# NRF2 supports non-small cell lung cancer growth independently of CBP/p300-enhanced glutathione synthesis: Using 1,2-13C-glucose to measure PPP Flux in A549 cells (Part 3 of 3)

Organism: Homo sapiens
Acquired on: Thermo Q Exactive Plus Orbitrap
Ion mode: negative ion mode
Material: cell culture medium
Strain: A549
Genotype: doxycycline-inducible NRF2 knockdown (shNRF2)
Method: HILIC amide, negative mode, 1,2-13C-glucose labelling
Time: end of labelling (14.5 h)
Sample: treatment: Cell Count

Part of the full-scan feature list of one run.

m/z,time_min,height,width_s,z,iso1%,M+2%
62.003,3.69,1.9e5,5,-,-,-
249.101,3.69,1.9e5,6,-,-,-
141.069,3.69,2.5e5,3,-,-,-
217.011,3.69,2.3e5,3,-,-,-
105.018,3.69,1.8e5,16,-,-,-
125.899,3.70,2.2e5,5,-,-,-
284.056,3.70,1.8e5,4,-,-,-
134.046,3.71,1.0e6,11,-,-,-
154.946,3.71,9.6e5,21,-,-,-
446.100,3.71,1.1e5,12,-,-,-
292.946,3.72,3.3e5,20,-,-,-
116.886,3.72,2.6e5,3,-,-,-
248.847,3.72,1.9e5,6,-,-,-
116.923,3.72,2.3e5,7,-,-,-
125.899,3.72,1.8e5,2,-,-,-
119.946,3.72,1.5e5,15,-,-,-
99.925,3.73,3.3e5,3,-,-,-
363.057,3.73,2.5e5,5,2,44,-
248.987,3.73,2.4e5,10,-,-,-
114.933,3.73,1.6e6,5,-,-,-
415.076,3.73,3.5e5,5,-,-,-
248.963,3.73,2.2e5,3,-,-,-
355.065,3.73,1.5e5,6,-,-,-
223.020,3.74,6.6e5,21,-,-,-
448.079,3.74,1.5e5,3,-,-,-
305.023,3.74,2.3e5,18,-,-,-
387.026,3.74,1.3e5,3,-,-,-
415.577,3.75,1.8e5,5,-,-,-
102.055,3.76,1.1e5,3,-,-,-
173.045,3.76,9.6e5,5,1,10,-
118.926,3.76,9.0e5,21,-,-,-
217.011,3.76,2.4e5,2,-,-,-
189.050,3.77,2.2e5,5,-,-,-
381.882,3.77,2.0e5,43,-,-,-
401.580,3.77,1.9e5,3,-,-,-
140.963,3.77,2.3e5,3,-,-,-
159.065,3.77,2.3e5,6,-,-,-
116.887,3.77,2.3e5,3,-,-,-
339.904,3.77,2.1e5,54,-,-,-
143.990,3.77,1.7e5,13,-,-,-
186.040,3.77,1.1e5,2,-,-,-
401.078,3.78,4.0e5,6,-,-,-
99.924,3.78,3.2e5,1,-,-,-
141.022,3.78,2.6e5,9,-,-,-
116.968,3.78,2.5e5,5,-,-,-
188.056,3.78,2.3e5,3,-,-,-
249.100,3.78,1.9e5,6,-,-,-
321.064,3.78,1.7e5,12,-,-,-
165.021,3.78,1.2e5,2,-,-,-
141.070,3.78,2.4e5,4,-,-,-
185.046,3.79,1.3e5,4,-,-,-
125.899,3.80,2.4e5,4,-,-,-
187.061,3.80,1.8e5,5,-,-,-
152.985,3.80,1.0e5,2,-,-,-
114.933,3.80,1.5e6,5,-,-,-
121.028,3.80,7.8e5,73,-,-,-
269.549,3.80,1.2e5,3,-,-,-
99.924,3.81,2.9e5,1,-,-,-
116.923,3.81,2.4e5,7,-,-,-
140.962,3.81,2.2e5,3,-,-,-
248.847,3.81,1.8e5,6,-,-,-
117.055,3.81,1.4e5,20,-,-,-
116.886,3.81,2.6e5,2,-,-,-
381.009,3.82,2.3e5,22,-,-,-
217.011,3.82,2.1e5,2,-,-,-
224.877,3.82,2.1e5,15,-,-,-
99.924,3.82,3.2e5,1,-,-,-
125.899,3.82,2.2e5,4,-,-,-
420.073,3.82,1.8e5,8,-,-,-
141.010,3.83,2.1e5,15,-,-,-
350.067,3.83,1.9e5,2,2,39,-
141.071,3.83,2.2e5,2,-,-,-
249.101,3.83,1.8e5,6,-,-,-
463.013,3.83,1.1e5,12,-,-,-
334.054,3.83,1.0e5,1,-,-,-
364.727,3.84,1.3e5,6,-,-,-
95.979,3.84,1.1e5,24,-,-,-
351.861,3.84,1.1e5,14,-,-,-
201.996,3.85,1.2e5,2,-,-,-
299.056,3.85,4.1e5,6,-,-,-
135.029,3.85,1.9e5,4,-,-,-
302.055,3.85,1.9e5,6,-,-,-
227.165,3.85,1.1e5,11,-,-,-
73.028,3.86,1.7e6,4,1,4,-
216.944,3.86,3.4e5,3,-,-,-
354.086,3.86,1.5e5,2,-,-,-
301.077,3.86,8.0e5,2,-,-,-
99.008,3.86,7.4e5,3,-,-,-
398.124,3.86,3.8e5,4,-,-,-
115.003,3.86,3.1e5,6,-,-,-
140.963,3.86,1.9e5,3,-,-,-
456.091,3.86,1.4e5,2,-,-,-
125.899,3.86,1.3e5,1,-,-,-
145.050,3.87,1.1e6,8,-,-,-
278.001,3.87,9.0e5,14,-,-,-
298.102,3.87,7.3e5,3,1,12,-
390.064,3.87,6.9e5,2,1,14,-
279.095,3.87,6.8e5,2,-,-,-
134.894,3.87,6.4e5,12,-,-,-
154.098,3.87,4.4e5,2,-,-,-
198.088,3.87,4.2e5,2,-,-,-
433.205,3.87,3.4e5,1,-,-,-
172.108,3.87,2.5e5,2,-,-,-
136.891,3.87,2.4e5,5,-,-,-
248.987,3.87,2.2e5,7,-,-,-
284.920,3.87,2.0e5,3,-,-,-
247.990,3.87,1.5e5,5,-,-,-
290.985,3.87,1.5e5,2,-,-,-
161.045,3.87,3.8e5,11,-,-,-
217.096,3.87,3.5e5,2,-,-,-
374.088,3.87,2.8e5,3,-,-,-
327.087,3.87,2.1e5,4,-,-,-
455.187,3.87,1.8e5,2,-,-,-
129.018,3.87,1.4e5,16,-,-,-
330.032,3.87,5.4e5,4,-,-,-
99.925,3.87,3.6e5,6,-,-,-
425.124,3.87,2.8e5,3,-,-,-
348.043,3.87,2.5e5,4,-,-,-
328.071,3.87,1.7e5,5,-,-,-
165.021,3.87,1.5e5,11,-,-,-
425.049,3.87,1.3e5,6,-,-,-
181.014,3.87,1.2e5,2,-,-,-
369.097,3.87,1.2e5,5,-,-,-
88.039,3.88,1.3e6,5,-,-,-
141.070,3.88,1.8e5,5,-,-,-
380.105,3.88,1.5e5,3,-,-,-
203.056,3.88,1.1e5,3,-,-,-
298.060,3.88,1.0e5,3,-,-,-
273.883,3.88,6.0e5,28,-,-,-
72.992,3.88,3.9e5,35,-,-,-
175.060,3.88,1.3e5,6,-,-,-
303.013,3.88,1.0e5,14,-,-,-
121.040,3.89,2.7e5,4,-,-,-
116.968,3.89,2.4e5,4,-,-,-
130.991,3.89,1.9e5,12,-,-,-
131.034,3.89,6.5e5,4,-,-,-
125.899,3.89,1.9e5,4,-,-,-
315.929,3.89,1.8e5,29,-,-,-
388.089,3.89,1.5e5,10,-,-,-
159.029,3.89,1.4e5,8,-,-,-
311.020,3.90,3.8e5,12,-,-,-
208.032,3.90,3.4e5,5,-,-,-
436.087,3.90,1.5e5,5,-,-,-
155.946,3.90,1.3e5,34,-,-,-
141.011,3.90,1.2e5,2,-,-,-
380.159,3.90,1.1e5,2,-,-,-
196.910,3.90,1.7e5,27,-,-,-
402.086,3.90,1.6e5,6,2,72,-
224.041,3.91,2.1e5,7,-,-,-
241.050,3.91,1.8e5,7,-,-,-
368.871,3.91,1.2e5,5,-,-,-
273.891,3.91,1.2e5,13,-,-,-
118.926,3.91,8.2e5,2,-,-,-
435.084,3.91,5.1e5,5,-,-,-
286.044,3.91,4.1e5,5,-,-,-
201.043,3.91,3.8e5,4,-,-,-
217.038,3.91,2.8e5,5,-,-,-
170.043,3.91,1.1e5,4,-,-,-
179.549,3.91,1.1e5,3,-,-,-
347.044,3.91,1.1e5,8,-,-,-
135.055,3.92,2.4e5,5,-,-,-
248.960,3.92,2.0e5,21,-,-,-
463.013,3.92,1.5e5,9,-,-,-
134.046,3.92,9.7e5,15,-,-,-
201.544,3.92,1.1e5,6,-,-,-
103.002,3.93,6.4e5,18,-,-,-
179.047,3.93,2.5e5,6,-,-,-
125.899,3.93,2.2e5,4,-,-,-
130.050,3.93,2.0e5,13,-,-,-
174.933,3.93,2.0e5,39,-,-,-
310.036,3.94,5.7e5,35,1,26,-
208.534,3.94,1.1e5,5,-,-,-
116.886,3.94,2.6e5,5,-,-,-
174.040,3.94,2.0e5,3,-,-,-
233.924,3.94,1.9e5,5,-,-,-
270.889,3.94,1.7e5,13,-,-,-
114.933,3.95,1.6e6,4,-,-,-
140.962,3.95,1.9e5,3,-,-,-
248.847,3.95,1.8e5,6,-,-,-
420.092,3.95,9.6e5,8,-,-,-
209.040,3.95,6.0e5,11,2,30,-
356.560,3.95,2.9e5,6,-,-,-
138.970,3.96,5.0e5,3,-,-,-
187.045,3.96,1.7e5,3,-,-,-
428.838,3.96,1.1e5,11,-,-,-
154.946,3.97,1.0e6,6,-,-,-
118.932,3.97,3.0e5,49,-,-,-
125.899,3.97,1.8e5,1,-,-,-
449.063,3.97,1.6e5,4,-,-,-
333.562,3.97,1.9e5,4,-,-,-
165.050,3.98,1.6e5,5,-,-,-
328.066,3.98,1.4e5,5,-,-,-
118.926,3.98,9.1e5,4,-,-,-
174.954,3.98,6.3e5,25,-,-,-
99.925,3.98,3.8e5,15,-,-,-
365.055,3.98,3.2e5,6,-,-,-
116.923,3.98,2.4e5,10,-,-,-
94.979,3.99,1.1e6,40,-,-,-
350.861,3.99,4.1e5,28,-,-,-
116.968,3.99,2.6e5,3,-,-,-
